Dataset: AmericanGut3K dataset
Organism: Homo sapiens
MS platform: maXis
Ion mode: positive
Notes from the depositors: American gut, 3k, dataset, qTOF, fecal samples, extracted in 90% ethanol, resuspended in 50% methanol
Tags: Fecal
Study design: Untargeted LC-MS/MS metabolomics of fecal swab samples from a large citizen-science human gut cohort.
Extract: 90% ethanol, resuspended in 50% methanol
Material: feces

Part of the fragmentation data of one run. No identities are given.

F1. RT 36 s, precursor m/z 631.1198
pk 124.0454 2
pk 126.0549 2
pk 138.0568 3
pk 159.0242 4
pk 175.0221 100
pk 176.0126 3
pk 177.0277 5
pk 193.0290 17
pk 194.0397 2
pk 198.0875 3
pk 206.0115 2
pk 210.0215 3
pk 210.0405 3
pk 213.0561 2
pk 252.0264 2
pk 257.0609 2
pk 294.1243 3
pk 298.0189 3
pk 327.0556 28
pk 328.0513 3
pk 329.0626 6
pk 331.0582 3
pk 334.0819 3
pk 345.0661 6
pk 358.0292 3
pk 362.1130 3
pk 368.0947 4
pk 399.0410 2
pk 420.0238 2
pk 452.1760 2
pk 480.0341 3
pk 485.0742 4
pk 501.1642 2
pk 527.0150 2
pk 591.0689 2

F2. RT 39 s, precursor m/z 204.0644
pk 85.0781 11
pk 86.0938 44
pk 103.1223 9
pk 105.0610 13
pk 118.0849 23
pk 128.0726 7
pk 141.0210 9
pk 143.1298 11
pk 144.0674 11
pk 158.1189 14
pk 161.0703 10
pk 161.0933 7
pk 168.0961 19
pk 185.0594 10
pk 185.0959 8
pk 185.1330 16
pk 185.9808 11
pk 204.0638 100

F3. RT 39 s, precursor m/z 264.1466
pk 86.0954 34
pk 87.0962 3
pk 104.0504 3
pk 113.0773 4
pk 124.0429 3
pk 126.0537 2
pk 128.1055 2
pk 131.0567 11
pk 132.1009 100
pk 133.1045 6
pk 138.0906 3
pk 140.1038 2
pk 154.0585 3
pk 164.1097 3
pk 182.0473 2
pk 182.1134 4
pk 184.0496 3
pk 187.0583 2
pk 187.0961 2
pk 190.0151 2
pk 200.0992 4
pk 200.1292 13
pk 201.1299 4
pk 212.1178 3
pk 218.1406 9
pk 228.1220 20
pk 229.1267 3
pk 245.0888 3
pk 246.0872 5
pk 246.1317 35
pk 247.1321 6
pk 264.1447 11

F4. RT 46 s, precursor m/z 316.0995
pk 86.0937 8
pk 100.0726 10
pk 118.0885 8
pk 119.0513 9
pk 122.0673 8
pk 123.0476 15
pk 136.0731 9
pk 147.0472 7
pk 154.0501 7
pk 155.1253 8
pk 168.0675 16
pk 169.0669 23
pk 169.1157 11
pk 173.0419 8
pk 173.0780 12
pk 175.1055 8
pk 184.0247 6
pk 188.0733 11
pk 189.0042 14
pk 190.0549 14
pk 196.1279 9
pk 201.0630 8
pk 213.1300 13
pk 244.0773 14
pk 250.1078 26
pk 253.0535 7
pk 254.1421 10
pk 268.1128 10
pk 270.0219 8
pk 272.1673 8
pk 278.0941 18
pk 296.1111 48
pk 299.1334 8
pk 314.1236 13
pk 314.1649 8
pk 316.1014 100

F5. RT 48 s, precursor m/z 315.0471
pk 84.0805 5
pk 113.0214 7
pk 117.0568 6
pk 148.0751 5
pk 154.0864 5
pk 154.9758 5
pk 159.1438 7
pk 165.0538 7
pk 168.0617 100
pk 168.1422 5
pk 169.0660 12
pk 170.0600 7
pk 170.0811 5
pk 170.9849 4
pk 172.0568 6
pk 173.0684 6
pk 183.0021 4
pk 184.0347 7
pk 187.0013 6
pk 201.0662 8
pk 208.0597 4
pk 220.0487 15
pk 241.0294 6
pk 244.0012 5
pk 248.1143 6
pk 255.0079 4
pk 259.0819 4
pk 264.9669 4
pk 266.9135 8
pk 267.1347 5
pk 268.1225 5
pk 278.1040 7
pk 296.1116 37
pk 297.1066 5
pk 313.1918 7
pk 313.2293 4

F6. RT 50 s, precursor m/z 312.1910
pk 84.9588 2
pk 94.0671 2
pk 100.0749 4
pk 117.0652 3
pk 118.0634 3
pk 136.0746 15
pk 137.0789 3
pk 142.1210 2
pk 146.9065 3
pk 149.1055 4
pk 160.1572 3
pk 165.0522 4
pk 168.0619 100
pk 169.0693 4
pk 174.0440 3
pk 178.0877 5
pk 182.1233 2
pk 189.0068 3
pk 195.1261 2
pk 196.9856 3
pk 207.1185 2
pk 213.1238 6
pk 214.9485 3
pk 218.0512 3
pk 223.1140 3
pk 238.1568 4
pk 243.9596 2
pk 276.0980 5
pk 279.2238 3
pk 310.0604 3
pk 310.1727 3
pk 312.1882 8

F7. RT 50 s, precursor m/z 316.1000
pk 128.0686 9
pk 144.0084 5
pk 151.0896 7
pk 160.1477 6
pk 167.1079 5
pk 168.0626 37
pk 169.0660 21
pk 172.0576 8
pk 173.0778 8
pk 180.0865 5
pk 191.0173 6
pk 196.0966 7
pk 207.0142 11
pk 208.0627 6
pk 218.1288 11
pk 221.9846 5
pk 237.0321 7
pk 237.1897 6
pk 241.1160 6
pk 244.0793 15
pk 245.0790 7
pk 251.1082 7
pk 262.0087 6
pk 268.1363 8
pk 269.1004 7
pk 278.0876 6
pk 296.1100 8
pk 297.1245 6
pk 299.1125 9
pk 314.1400 12
pk 314.1742 18
pk 316.1014 100

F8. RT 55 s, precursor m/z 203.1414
pk 84.0432 6
pk 86.0587 9
pk 86.0948 100
pk 96.0872 7
pk 98.0631 9
pk 114.0540 10
pk 128.0717 19
pk 143.0323 5
pk 144.0652 23
pk 159.1092 6
pk 161.9577 5
pk 165.1008 6
pk 167.1079 7
pk 176.9842 5
pk 180.9632 5
pk 203.1394 43

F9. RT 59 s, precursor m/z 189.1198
pk 86.0953 100
pk 87.0991 5
pk 115.9802 4
pk 120.0700 8
pk 130.0849 7
pk 144.1311 6
pk 147.1003 7
pk 150.0563 8
pk 159.9738 8
pk 170.1186 6
pk 170.9965 5
pk 171.0362 7
pk 171.0960 10

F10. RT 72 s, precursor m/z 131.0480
pk 84.9599 28
pk 86.0953 16
pk 88.0753 5
pk 88.9877 3
pk 91.0407 6
pk 102.9708 7
pk 102.9899 5
pk 103.0545 100
pk 113.0596 3
pk 114.0916 4
pk 129.0510 6
pk 131.0476 39

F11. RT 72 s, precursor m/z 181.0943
pk 84.0767 2
pk 95.9709 2
pk 97.9710 3
pk 118.9392 2
pk 121.0436 4
pk 150.0481 3
pk 159.9659 3
pk 161.0665 3
pk 162.0804 4
pk 163.0870 33
pk 163.1185 2
pk 163.9386 6
pk 164.0870 3
pk 170.9659 5
pk 181.0966 100

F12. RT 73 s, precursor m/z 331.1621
pk 120.0798 79
pk 121.0847 9
pk 149.0596 4
pk 158.1164 3
pk 159.1097 2
pk 163.0457 2
pk 166.0864 100
pk 167.0900 21
pk 181.0939 2
pk 191.8738 2
pk 197.1339 3
pk 200.1047 3
pk 239.1243 2
pk 282.9723 3
pk 324.6937 4
